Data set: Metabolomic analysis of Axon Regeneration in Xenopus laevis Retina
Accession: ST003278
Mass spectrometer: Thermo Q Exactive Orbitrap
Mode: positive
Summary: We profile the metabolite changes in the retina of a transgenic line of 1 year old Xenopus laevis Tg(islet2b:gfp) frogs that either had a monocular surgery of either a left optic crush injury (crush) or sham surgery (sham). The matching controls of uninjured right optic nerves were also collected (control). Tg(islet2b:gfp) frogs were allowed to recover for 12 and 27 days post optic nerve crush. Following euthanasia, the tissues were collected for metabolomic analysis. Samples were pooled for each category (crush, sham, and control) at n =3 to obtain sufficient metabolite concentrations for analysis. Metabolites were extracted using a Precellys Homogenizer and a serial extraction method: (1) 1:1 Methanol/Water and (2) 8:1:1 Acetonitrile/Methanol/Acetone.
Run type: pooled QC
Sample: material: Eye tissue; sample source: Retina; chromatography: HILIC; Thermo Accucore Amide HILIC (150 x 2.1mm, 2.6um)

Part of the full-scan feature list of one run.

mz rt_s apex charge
564.358 90 2.3e5 -
347.313 90 2.2e5 -
285.328 90 2.2e5 -
400.305 90 2.1e5 -
283.175 90 2.1e5 -
90.977 90 2.1e5 -
416.227 90 2.1e5 -
138.066 90 2.1e5 -
222.170 90 2.0e5 -
111.092 90 2.0e5 -
719.352 90 2.0e5 -
206.102 90 1.9e5 -
568.342 90 1.8e5 -
121.974 90 1.8e5 -
434.266 90 1.8e5 -
374.341 90 1.8e5 -
250.201 90 1.8e5 -
786.476 90 1.7e5 -
195.149 90 1.7e5 -
444.308 90 1.7e5 -
602.236 90 1.6e5 -
708.510 90 1.6e5 -
355.124 90 1.5e5 -
763.378 90 1.5e5 -
536.364 90 1.5e5 -
118.086 90 1.5e5 -
752.514 90 1.4e5 -
278.569 90 1.4e5 -
220.090 90 1.3e5 -
709.514 90 1.3e5 -
293.045 90 1.2e5 -
240.967 90 1.2e5 -
655.381 90 1.2e5 -
502.373 90 1.2e5 -
608.384 90 1.2e5 -
118.123 90 1.2e5 -
458.347 90 1.2e5 -
589.271 90 1.2e5 -
722.504 90 1.2e5 -
172.169 90 1.2e5 -
465.260 90 1.1e5 -
354.284 90 1.1e5 -
389.177 90 1.1e5 -
210.170 90 1.1e5 -
153.139 90 1.0e5 -
512.088 90 9.9e4 -
88.076 90 9.9e4 -
548.363 90 9.5e4 -
407.050 90 9.5e4 -
355.151 90 9.4e4 -
358.243 90 9.4e4 -
688.519 90 9.1e4 -
340.257 90 8.9e4 -
368.289 90 8.8e4 -
389.082 90 8.7e4 -
458.144 90 8.6e4 -
506.324 90 8.2e4 -
215.125 100 3.9e5 -
123.055 100 3.3e5 -
173.078 100 3.2e5 -
146.019 100 1.9e5 -
425.287 100 1.1e5 -
437.193 100 9.6e4 -
210.170 100 8.9e4 -
91.054 100 8.4e4 -
547.360 100 8.0e4 -
414.215 100 7.8e4 -
632.303 100 7.6e4 -
155.118 100 7.2e4 -
90.977 100 7.0e4 -
217.104 101 1.5e6 1
388.253 101 1.1e6 1
212.149 101 9.6e5 1
113.108 101 9.1e5 -
349.183 101 8.7e5 1
251.185 101 8.7e5 1
277.114 101 8.5e5 1
432.280 101 8.3e5 1
195.123 101 7.5e5 -
125.107 101 7.3e5 -
460.269 101 7.3e5 1
301.075 101 7.0e5 1
240.180 101 7.0e5 -
86.097 101 6.9e5 -
483.165 101 6.5e5 -
284.206 101 6.2e5 1
331.209 101 6.0e5 1
393.209 101 5.9e5 1
440.409 101 4.9e5 -
393.285 101 4.6e5 1
239.149 101 4.6e5 -
365.157 101 4.4e5 -
228.268 101 4.3e5 -
409.183 101 4.0e5 1
321.131 101 4.0e5 -
127.123 101 3.9e5 -
453.209 101 3.9e5 1
421.317 101 3.8e5 1
437.235 101 3.5e5 1
493.313 101 3.4e5 -
